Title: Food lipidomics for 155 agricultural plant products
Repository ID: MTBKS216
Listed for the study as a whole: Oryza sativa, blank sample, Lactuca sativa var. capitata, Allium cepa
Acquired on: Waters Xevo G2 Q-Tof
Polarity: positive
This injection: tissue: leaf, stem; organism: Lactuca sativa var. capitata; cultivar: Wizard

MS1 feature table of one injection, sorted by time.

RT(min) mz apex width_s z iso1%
10.37 837.857 8.9e2 2 1 25
10.37 871.566 8.1e2 2 - -
10.38 1206.055 1.0e3 5 - -
10.38 338.336 3.2e2 2 - -
10.38 171.145 5.6e2 1 - -
10.38 207.154 4.5e2 3 - -
10.38 1246.090 4.1e2 2 - -
10.39 714.499 1.1e3 2 1 40
10.39 690.528 5.4e2 5 - -
10.39 450.354 4.7e2 1 - -
10.39 1321.181 3.1e2 2 - -
10.39 139.121 3.1e2 4 - -
10.39 169.138 4.8e2 3 - -
10.39 125.106 3.1e2 5 - -
10.40 190.955 9.2e2 3 - -
10.40 688.477 3.9e2 2 - -
10.41 207.161 4.5e2 2 - -
10.41 1207.043 3.3e2 2 - -
10.41 871.577 8.5e2 2 - -
10.41 169.135 6.5e2 2 - -
10.41 1247.093 4.6e2 2 - -
10.41 536.418 4.5e2 3 - -
10.42 887.832 7.8e2 3 - -
10.42 695.469 4.2e2 2 - -
10.42 888.849 3.4e2 2 - -
10.42 716.513 3.0e2 1 - -
10.43 188.958 9.9e2 9 - -
10.43 1205.064 7.8e2 6 - -
10.43 149.021 5.9e2 4 - -
10.43 167.030 5.2e2 2 - -
10.43 392.285 4.6e2 3 - -
10.44 872.583 8.3e2 5 - -
10.44 691.508 6.6e2 1 - -
10.44 1207.068 3.4e2 2 - -
10.44 871.568 1.0e3 3 - -
10.44 922.884 3.0e2 2 - -
10.45 690.509 7.4e2 4 - -
10.45 713.493 7.0e2 3 - -
10.45 537.441 4.3e2 2 - -
10.45 425.799 3.5e2 5 - -
10.45 928.888 3.5e2 3 - -
10.46 714.502 9.8e2 8 - -
10.46 893.533 5.7e2 4 - -
10.46 688.487 4.4e2 2 - -
10.46 167.033 3.0e2 2 - -
10.46 758.574 5.4e2 2 - -
10.46 128.105 4.3e2 3 - -
10.46 892.549 3.1e2 2 - -
10.46 716.533 3.2e2 2 - -
10.47 712.496 8.2e2 6 1 29
10.47 169.131 6.4e2 1 - -
10.47 1205.081 5.1e2 2 - -
10.47 719.458 5.0e2 3 - -
10.47 894.548 3.2e2 4 - -
10.47 450.366 3.0e2 2 - -
10.47 199.166 3.2e2 3 - -
10.48 167.036 3.4e2 2 - -
10.48 1321.235 5.7e2 2 1 52
10.48 713.478 5.5e2 1 - -
10.48 171.150 4.4e2 2 - -
10.49 338.342 5.1e2 3 - -
10.49 782.575 3.0e2 3 - -
10.49 188.958 8.2e2 8 - -
10.49 756.548 3.3e2 2 - -
10.49 537.429 3.6e2 2 - -
10.49 427.368 3.5e2 2 - -
10.50 715.513 5.4e2 4 1 48
10.50 1205.041 3.2e2 2 - -
10.50 690.486 7.4e2 2 - -
10.51 149.023 6.6e2 10 - -
10.51 695.460 4.2e2 4 - -
10.52 893.555 5.2e2 4 - -
10.52 207.159 5.2e2 3 - -
10.52 805.845 4.3e2 3 - -
10.52 409.384 5.5e2 4 - -
10.52 129.094 3.3e2 2 - -
10.52 758.578 3.1e2 2 - -
10.53 690.509 7.8e2 8 - -
10.53 142.126 3.9e2 2 - -
10.53 167.033 3.4e2 3 - -
10.54 279.161 5.1e2 4 - -
10.55 691.516 4.6e2 2 - -
10.55 806.843 4.6e2 2 - -
10.55 392.292 3.8e2 4 - -
10.55 716.527 3.4e2 3 - -
10.55 128.107 3.2e2 4 - -
10.56 409.378 9.7e2 2 - -
10.56 1322.259 5.6e2 2 - -
10.56 147.931 1.2e3 16 - -
10.56 536.436 7.1e2 9 - -
10.56 279.158 3.4e2 5 - -
10.57 169.131 5.6e2 4 - -
10.57 673.481 4.0e2 1 - -
10.58 871.580 1.0e3 9 - -
10.58 936.901 3.5e2 2 - -
10.58 536.450 3.5e2 3 - -
10.59 149.026 5.9e2 2 - -
10.59 190.957 1.1e3 3 - -
10.59 170.128 1.1e3 12 - -
10.60 169.133 6.3e2 2 - -
10.60 575.506 3.6e2 2 - -
10.60 871.563 7.9e2 5 - -
10.60 850.603 3.3e2 2 - -
10.62 714.523 6.7e2 2 - -
10.62 1219.045 4.9e2 2 - -
10.62 714.508 8.7e2 2 - -
10.62 536.435 8.1e2 6 1 47
10.62 717.447 5.5e2 4 - -
10.62 171.147 4.8e2 3 - -
10.62 338.344 3.4e2 2 - -
10.63 872.552 4.0e2 2 - -
10.63 190.958 1.0e3 3 - -
10.63 758.563 9.5e2 2 - -
10.63 241.201 6.2e2 6 - -
10.63 893.527 5.5e2 2 - -
10.63 780.540 3.4e2 3 - -
10.64 912.879 6.5e2 5 - -
10.64 758.584 4.1e2 2 - -
10.64 716.512 3.5e2 3 - -
10.64 392.286 7.2e2 2 - -
10.64 149.933 5.2e2 2 - -
10.65 690.494 5.2e2 3 - -
10.65 782.576 3.7e2 6 - -
10.65 409.375 4.3e2 2 - -
10.65 894.576 4.3e2 3 - -
10.65 913.874 3.3e2 4 - -
10.65 149.022 6.3e2 8 - -
10.66 888.847 4.3e2 2 - -
10.66 872.569 9.0e2 3 - -
10.66 893.540 5.6e2 6 - -
10.66 690.523 4.7e2 2 - -
10.67 713.499 3.1e2 2 - -
10.67 691.490 3.7e2 2 - -
10.68 188.958 9.4e2 3 - -
10.68 169.132 6.5e2 7 - -
10.68 537.443 6.3e2 1 - -
10.68 171.144 5.6e2 2 - -
10.69 712.484 7.6e2 3 - -
10.69 690.510 7.1e2 2 1 49
10.69 190.956 6.4e2 4 - -
10.69 758.571 4.6e2 1 - -
10.69 1129.073 4.5e2 2 - -
10.69 427.382 3.7e2 4 - -
10.69 871.576 1.4e3 7 - -
10.69 147.930 1.0e3 4 - -
10.69 978.852 3.3e2 2 - -
10.70 125.109 4.4e2 3 - -
10.70 717.432 4.1e2 1 - -
10.70 1130.073 3.9e2 2 - -
10.70 392.297 3.6e2 4 - -
10.71 872.578 5.6e2 3 - -
10.71 1217.962 3.0e2 6 - -
10.72 1169.120 4.3e2 2 - -
10.72 575.504 3.4e2 3 - -
10.72 171.150 3.4e2 5 - -
10.72 338.344 3.5e2 2 - -
10.72 714.506 9.4e2 4 - -
10.72 147.934 6.3e2 3 - -
10.72 1218.940 5.6e2 4 - -
10.72 873.587 3.3e2 3 - -
10.73 908.524 3.2e2 2 - -
10.74 758.556 7.5e2 4 - -
10.74 695.463 5.0e2 4 - -
10.74 207.160 4.8e2 4 - -
10.74 536.443 4.3e2 4 - -
10.74 1215.914 3.4e2 3 - -
10.74 171.145 6.8e2 2 - -
10.74 1215.937 4.4e2 4 1 113
10.74 1244.076 4.2e2 2 - -
10.74 392.281 3.5e2 4 - -
10.74 894.533 3.1e2 3 - -
10.75 690.503 8.1e2 6 - -
10.75 714.520 5.1e2 1 - -
10.75 537.438 5.1e2 4 - -
10.75 871.592 7.5e2 2 1 87
10.75 872.555 5.4e2 2 - -
10.76 167.036 4.0e2 3 - -
10.77 190.958 8.8e2 2 - -
10.77 712.484 8.3e2 4 - -
10.77 409.378 5.2e2 6 - -
10.77 170.129 9.8e2 7 - -
10.77 1129.078 5.5e2 2 - -
10.77 129.102 6.4e2 2 - -
10.77 697.473 5.7e2 2 - -
10.77 673.490 4.3e2 1 - -
10.77 169.136 4.2e2 4 - -
10.77 169.126 3.8e2 1 - -
10.78 188.957 1.1e3 3 - -
10.78 1217.935 6.0e2 6 - -
10.78 183.153 4.1e2 3 - -
10.78 1127.046 9.2e2 3 - -
10.78 1234.045 3.3e2 1 - -
10.78 695.449 3.1e2 3 - -
10.79 575.496 4.2e2 3 - -
10.80 149.025 6.7e2 3 - -
10.80 715.491 3.6e2 3 - -
10.80 409.387 5.2e2 5 - -
10.80 147.931 1.1e3 6 - -
10.80 1128.067 6.0e2 2 - -
10.80 427.376 3.6e2 2 - -
10.80 1275.106 3.1e2 4 - -
10.80 713.473 3.1e2 2 - -
10.81 190.957 9.4e2 2 - -
10.81 1235.096 5.7e2 3 - -
10.81 715.509 3.8e2 2 - -
10.81 1244.070 3.4e2 2 - -
10.81 871.574 1.1e3 5 1 44
10.81 369.128 3.6e2 1 - -
10.82 1233.093 1.5e3 4 1 79
10.82 893.530 9.2e2 3 - -
10.82 429.377 3.5e2 1 - -
10.83 714.507 7.0e2 2 - -
10.83 1127.062 4.9e2 2 - -
10.83 695.460 3.5e2 2 - -
10.83 862.859 3.3e2 2 - -
10.83 690.512 7.8e2 6 - -
10.83 864.868 3.7e2 1 - -
10.84 409.372 3.5e2 3 - -
10.84 1274.117 3.4e2 4 - -
10.84 190.959 7.8e2 3 - -
10.84 169.132 6.2e2 4 - -
10.84 688.491 4.5e2 2 - -
10.85 129.098 4.2e2 2 - -
10.85 151.119 3.0e2 2 - -
10.85 691.503 7.1e2 3 - -
10.85 139.115 4.7e2 2 - -
10.85 207.157 3.3e2 4 - -
10.86 894.553 3.3e2 2 - -
10.86 170.131 1.2e3 3 - -
10.87 147.929 6.0e2 2 - -
10.87 139.123 5.7e2 3 - -
10.87 128.106 5.2e2 1 - -
10.87 279.157 4.3e2 2 - -
10.87 689.490 3.1e2 1 - -
10.87 171.147 3.5e2 5 - -
10.87 693.446 3.2e2 3 - -
10.88 149.022 8.6e2 5 - -
10.88 712.477 5.6e2 4 - -
10.88 1234.069 5.1e2 3 - -
10.88 710.455 4.4e2 2 - -
10.88 758.570 4.2e2 4 - -
10.88 894.513 3.2e2 1 - -
10.88 190.951 4.0e2 2 - -
10.88 198.163 3.7e2 2 - -
10.89 536.423 4.5e2 4 - -
10.89 690.502 7.2e2 3 - -
10.89 167.035 4.3e2 2 - -
10.89 151.123 4.1e2 5 - -
10.89 872.599 3.9e2 2 - -
10.90 713.504 5.4e2 2 - -
10.90 716.530 4.2e2 3 - -
10.90 129.101 5.2e2 2 - -
10.90 198.153 3.4e2 1 - -
10.90 130.048 3.3e2 2 - -
10.90 147.930 1.0e3 2 - -
10.91 536.440 5.2e2 6 - -
10.91 183.149 4.0e2 2 - -
10.92 188.958 9.1e2 3 - -
10.92 690.512 7.4e2 2 - -
10.92 712.502 5.6e2 6 - -
10.92 392.288 4.1e2 3 - -
10.92 427.380 3.2e2 3 - -
10.92 190.959 8.0e2 4 - -
10.92 199.175 3.3e2 4 - -
10.93 575.501 3.4e2 2 - -
10.93 190.955 7.8e2 3 - -
10.93 169.132 8.2e2 2 - -
10.93 279.154 4.2e2 5 - -
10.93 167.032 3.6e2 1 - -
10.94 688.488 4.3e2 3 - -
10.94 914.880 3.8e2 4 - -
10.94 1233.118 3.0e2 4 - -
10.94 690.504 8.2e2 2 1 47
10.94 151.119 3.7e2 3 - -
10.94 688.478 3.2e2 6 - -
10.94 241.202 3.2e2 2 - -
10.94 1234.088 3.1e2 2 - -
10.95 1248.079 3.5e2 1 - -
10.95 114.091 3.4e2 1 - -
10.96 714.498 7.3e2 1 - -
10.96 139.122 5.1e2 1 - -
10.96 536.430 5.4e2 5 1 45
10.96 712.502 3.4e2 2 - -
10.97 170.130 9.9e2 4 - -
10.97 125.107 6.5e2 1 - -
10.97 392.290 4.8e2 1 - -
10.97 780.557 3.8e2 2 - -
10.97 673.474 3.2e2 4 - -
10.98 871.568 9.9e2 4 - -
10.98 279.161 6.3e2 2 - -
10.98 758.579 4.2e2 2 1 43
10.98 689.488 3.5e2 2 - -
10.98 575.507 3.2e2 3 - -
10.98 169.131 5.0e2 3 - -
10.98 1248.059 4.5e2 3 - -
10.98 690.485 3.7e2 2 - -
10.99 151.123 5.2e2 4 - -
10.99 695.454 4.0e2 3 - -
10.99 535.423 6.7e2 2 - -
10.99 892.513 3.2e2 2 - -
11.00 338.336 3.5e2 2 - -
11.00 537.447 3.2e2 2 - -
11.00 759.571 3.4e2 3 - -
11.01 690.507 7.9e2 5 - -
11.02 241.198 3.1e2 3 - -
11.02 872.570 1.0e3 3 - -
11.02 536.446 4.4e2 2 - -
11.02 171.147 4.3e2 2 - -
11.02 207.160 3.1e2 2 - -
11.03 279.155 4.8e2 2 - -
11.03 129.101 4.3e2 2 - -
11.03 170.127 9.5e2 3 - -
11.03 537.446 3.3e2 1 - -
11.04 1247.082 4.5e2 3 1 62
11.04 147.931 9.1e2 9 - -
11.04 188.956 8.4e2 3 - -
11.04 536.436 5.6e2 2 - -
11.05 170.132 9.6e2 6 - -
11.05 714.514 9.4e2 2 1 50
11.05 872.603 4.0e2 2 - -
11.05 758.561 3.8e2 6 - -
11.06 207.155 3.2e2 2 - -
11.07 715.534 4.2e2 2 - -
11.07 696.463 3.4e2 1 - -
11.07 449.353 4.1e2 1 - -
11.07 1247.107 3.3e2 1 - -
11.08 170.123 5.6e2 5 - -
11.08 695.466 3.3e2 3 - -
11.08 690.499 7.2e2 3 - -
11.08 1247.061 3.0e2 4 - -
11.09 149.023 1.0e3 8 - -
11.09 850.591 4.7e2 2 - -
11.09 872.574 6.4e2 2 - -
11.09 125.109 3.5e2 1 - -
11.11 171.148 5.0e2 6 - -
11.12 167.032 4.1e2 7 - -
11.13 691.522 5.0e2 4 - -
11.13 892.548 3.4e2 2 - -
11.13 279.169 3.4e2 2 - -
11.14 198.159 3.7e2 1 - -
11.14 714.507 9.6e2 4 1 48
11.14 338.344 3.1e2 2 - -
11.15 391.283 1.3e3 9 - -
11.15 129.103 6.7e2 2 - -
11.15 188.959 1.1e3 10 - -
11.15 695.450 6.2e2 3 - -
11.15 759.569 3.8e2 1 - -
11.15 139.123 3.1e2 2 - -
11.16 279.159 3.3e2 3 - -
11.16 715.520 3.2e2 2 - -
11.16 279.149 4.6e2 3 - -
11.17 940.911 8.7e2 5 - -
11.17 893.543 4.3e2 2 - -
11.17 941.898 3.6e2 2 - -
11.17 170.129 1.4e3 6 1 14
11.17 872.582 6.5e2 2 1 57
11.17 536.446 4.2e2 3 - -
11.17 892.528 3.6e2 2 - -
11.18 147.928 9.1e2 3 - -
11.18 758.573 4.2e2 2 - -
11.18 171.151 3.3e2 5 - -
11.18 128.112 3.1e2 2 - -
11.20 907.521 3.5e2 3 1 82
11.20 241.201 3.3e2 2 - -
11.20 893.523 3.3e2 4 - -
11.20 780.573 4.4e2 1 - -
11.20 893.550 5.2e2 2 - -
11.21 190.957 8.1e2 5 - -
11.21 941.901 5.9e2 2 - -
11.21 894.526 3.1e2 2 - -
11.21 536.439 4.9e2 4 - -
11.22 872.601 3.1e2 1 - -
11.22 714.513 1.2e3 2 - -
11.22 427.383 4.0e2 2 - -
11.23 147.932 9.3e2 7 - -
11.23 167.035 3.4e2 5 - -
11.23 719.461 3.2e2 3 - -
11.23 169.134 5.5e2 13 - -
11.24 149.022 7.4e2 6 - -
11.24 1261.106 6.1e2 2 - -
11.24 758.565 5.3e2 4 - -
11.25 139.124 4.1e2 4 - -
11.25 893.533 5.6e2 2 - -
11.25 392.284 4.1e2 5 - -
11.26 688.494 6.9e2 1 - -
11.26 695.475 5.8e2 2 - -
11.26 151.120 4.2e2 3 - -
11.27 940.898 4.2e2 2 - -
11.27 128.107 4.2e2 4 - -
11.27 871.570 8.2e2 3 - -
11.28 690.506 8.9e2 10 - -
11.28 575.496 3.2e2 3 - -
11.28 241.205 4.5e2 4 - -
11.29 871.583 1.0e3 5 - -
11.29 714.505 8.4e2 7 - -
11.29 872.569 7.2e2 5 - -
11.29 1245.074 4.7e2 4 - -
11.29 717.459 3.2e2 2 - -
11.30 147.929 7.2e2 3 - -
11.30 169.132 4.6e2 2 - -
